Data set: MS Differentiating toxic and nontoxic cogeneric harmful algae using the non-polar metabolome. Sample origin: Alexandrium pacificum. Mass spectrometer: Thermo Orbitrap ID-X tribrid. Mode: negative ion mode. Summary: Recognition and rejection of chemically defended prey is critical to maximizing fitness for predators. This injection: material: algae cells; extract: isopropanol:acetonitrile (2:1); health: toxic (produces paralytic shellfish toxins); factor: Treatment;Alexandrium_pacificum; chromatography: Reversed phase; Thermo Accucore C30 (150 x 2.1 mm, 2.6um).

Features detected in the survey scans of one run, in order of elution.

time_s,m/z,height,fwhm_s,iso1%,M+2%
412,1054.744,1.5e5,7,-,-
412,914.731,1.4e5,3,76,-
412,1417.933,1.3e5,9,92,67
412,1171.733,5.7e5,4,69,33
412,1617.406,4.5e5,3,144,-
412,1335.878,2.5e5,4,90,38
412,1177.794,2.1e5,3,106,-
412,1107.746,1.3e5,3,-,-
412,955.666,1.2e5,3,59,-
413,1027.725,7.6e5,8,-,-
413,926.723,3.4e5,3,62,22
413,1083.736,1.4e5,4,101,-
413,1006.719,1.4e5,3,-,-
413,1222.858,5.0e5,3,67,25
413,1053.741,1.9e5,8,-,-
414,879.709,7.5e5,5,56,24
414,1029.731,2.9e5,6,49,-
414,1071.701,1.9e5,4,59,-
414,170.833,1.8e5,7,-,-
414,952.738,1.5e5,4,77,-
414,765.625,1.3e5,5,75,-
414,651.604,1.2e5,4,56,-
414,905.725,5.6e5,4,60,28
414,805.693,3.4e5,3,50,-
414,1077.762,2.6e5,4,65,30
414,775.755,1.3e5,11,-,-
415,1210.858,2.9e5,3,65,28
415,959.699,1.5e5,6,-,-
415,1053.794,1.3e5,6,-,-
415,728.641,1.3e5,4,-,-
416,1691.425,3.3e5,3,142,-
416,1031.745,2.4e5,4,61,-
416,859.751,1.5e5,4,60,-
417,1236.873,4.7e5,3,63,30
417,1222.909,2.1e5,4,90,33
417,1073.836,1.7e5,4,70,28
417,927.694,1.4e5,5,60,-
417,885.767,1.3e5,5,69,-
418,593.082,1.3e5,5,-,-
418,1052.791,1.2e5,6,-,-
418,953.710,1.9e5,4,39,-
418,248.961,1.8e5,5,-,-
418,1080.822,1.4e5,3,-,-
418,952.708,1.1e5,4,-,-
419,985.714,2.0e5,7,68,-
419,1061.755,1.7e5,4,48,-
419,1262.940,1.6e5,4,84,-
419,1003.746,1.3e5,4,64,-
419,956.741,1.1e5,2,-,-
420,1040.791,5.3e5,3,71,21
420,1765.442,2.2e5,3,150,-
420,752.641,1.4e5,3,53,-
420,1135.768,1.3e5,3,101,-
420,1014.775,1.3e5,3,56,-
420,829.693,1.2e5,4,66,-
421,944.735,3.7e5,3,70,26
421,1537.901,3.1e5,3,119,50
421,889.714,1.2e5,3,54,-
421,768.446,1.2e5,2,-,-
421,1036.783,1.2e5,4,82,-
422,1121.750,4.3e5,4,76,37
422,665.620,4.3e5,4,44,-
422,945.683,2.4e5,4,62,-
423,1185.783,5.2e5,3,93,38
423,831.709,1.6e5,3,68,-
423,924.731,2.0e5,4,59,-
423,1147.765,1.5e5,4,91,-
423,1131.776,1.4e5,4,62,-
423,975.751,1.2e5,3,48,-
424,1028.791,3.5e5,4,74,-
424,1105.794,1.5e5,4,61,-
424,1085.752,1.4e5,4,75,-
424,1273.813,1.3e5,4,102,-
424,1231.841,1.7e5,3,62,-
425,1111.768,4.6e5,4,78,26
425,1083.832,1.7e5,8,-,-
425,1839.462,1.7e5,3,159,-
425,759.760,1.5e5,8,54,-
425,954.754,1.3e5,3,50,-
426,958.751,1.5e5,4,65,-
427,1034.788,3.4e5,4,65,31
427,1137.783,1.9e5,4,70,27
427,713.574,7.2e5,3,49,10
427,299.099,6.3e5,111,-,-
427,712.578,1.9e5,3,-,-
427,1263.830,1.5e5,3,82,-
427,959.772,1.2e5,3,68,-
428,933.756,7.5e5,3,56,17
428,609.594,2.6e5,4,49,-
428,926.746,2.0e5,4,68,20
428,881.724,1.8e5,4,54,-
428,887.783,2.3e5,4,61,26
428,957.725,1.5e5,3,56,-
428,1060.804,1.2e5,4,64,-
429,345.104,2.8e5,100,12,-
429,1148.810,1.6e5,8,79,-
429,1162.825,1.6e5,4,69,-
429,1913.480,1.5e5,3,132,-
429,1037.780,1.9e5,3,52,-
429,944.736,1.1e5,4,72,-
430,1060.768,3.0e5,4,65,23
430,913.798,1.7e5,4,75,-
431,1565.931,2.6e5,3,103,66
431,981.741,2.5e5,7,62,32
432,955.725,1.3e5,7,60,-
433,1067.827,1.6e5,3,-,-
433,1108.854,2.5e5,4,75,29
433,1988.499,1.4e5,3,147,-
433,1521.038,1.3e5,6,84,-
434,1465.901,1.7e5,3,78,45
435,248.961,3.4e5,16,-,-
435,928.762,1.5e5,3,56,-
436,780.673,1.6e5,3,59,-
437,1082.838,3.5e5,5,68,28
437,1624.150,1.8e5,4,90,57
437,1056.822,1.5e5,4,62,-
438,1113.783,4.0e5,4,68,33
438,978.777,1.6e5,4,73,31
438,1162.826,1.2e5,4,57,-
439,1139.799,1.3e5,4,77,-
439,1265.846,1.4e5,3,93,39
440,1371.056,1.2e5,4,89,65
442,878.746,1.8e5,3,65,-
442,1097.857,1.6e5,4,37,-
443,1537.167,1.2e5,4,110,52
444,1523.055,4.6e5,6,90,43
444,1011.773,1.4e5,4,86,-
444,1449.114,1.4e5,5,94,57
447,1108.854,1.9e5,4,82,25
447,1569.980,1.6e5,4,75,53
447,231.932,1.2e5,7,-,-
449,1411.960,3.8e5,4,80,47
449,1453.932,2.8e5,4,97,47
449,1537.070,1.4e5,6,128,-
449,1484.115,1.2e5,6,133,81
450,1588.085,1.7e5,4,115,-
450,1636.170,1.3e5,4,46,-
451,904.762,2.1e5,3,53,-
451,930.777,1.2e5,3,76,-
452,880.741,4.7e5,3,48,15
452,1635.168,1.1e5,4,-,-
452,1488.054,2.6e5,4,80,34
454,1514.069,2.4e5,4,98,40
456,1477.145,3.9e5,5,106,58
456,1451.129,1.9e5,4,109,56
457,906.778,2.0e5,4,78,-
457,1503.161,1.8e5,4,102,62
459,1540.085,1.9e5,4,104,58
459,1435.992,1.6e5,4,114,53
459,1502.070,1.6e5,5,102,42
462,1616.116,1.3e5,3,101,57
462,1019.845,3.0e5,4,73,28
462,1481.963,1.6e5,3,88,60
463,1439.991,3.0e5,4,97,54
465,995.736,2.2e5,4,70,27
468,1516.085,6.6e5,4,90,52
468,1313.943,1.3e5,6,88,-
469,1542.101,1.6e5,7,99,49
471,844.595,1.3e5,4,-,-
476,1530.101,1.7e5,5,94,59
476,1618.153,1.3e5,4,95,52
477,1519.193,1.4e5,4,95,50
477,1644.169,3.2e5,4,95,55
482,1646.176,1.5e5,4,48,-
483,1544.117,1.5e5,5,92,-
492,384.935,2.4e5,9,-,-
492,452.923,2.1e5,4,-,-
492,520.911,1.2e5,3,-,-
496,257.052,1.9e5,6,-,-
496,949.751,1.3e5,4,60,-
496,180.973,3.1e5,20,-,-
496,405.071,1.4e5,20,-,-
497,479.091,1.5e5,7,-,-
502,419.032,1.6e5,108,-,-
503,520.911,1.8e5,7,-,-
503,259.002,1.4e5,121,-,-
503,588.897,1.3e5,6,-,-
507,423.007,1.7e5,165,-,-
514,358.994,1.4e5,167,-,-
516,588.897,1.4e5,7,-,-
519,473.005,1.3e5,99,-,-
520,501.036,1.3e5,71,-,-
523,218.989,1.2e5,42,-,-
528,316.948,4.7e5,63,-,-
528,520.911,2.4e5,10,-,-
529,588.897,1.4e5,10,-,-
533,1337.868,1.8e5,6,115,53
541,158.975,2.1e5,19,-,-
542,588.897,2.1e5,10,-,-
542,510.883,1.2e5,19,-,-
543,442.894,1.4e5,21,-,-
543,374.906,1.2e5,22,-,-
549,452.923,4.7e5,23,-,-
549,384.935,3.9e5,49,-,-
550,520.911,3.2e5,20,-,-
564,341.145,1.7e5,46,-,-
564,323.013,1.6e5,120,-,-
565,341.004,1.9e5,180,-,-
565,583.038,1.2e5,106,-,-
577,551.037,1.6e5,7,-,-
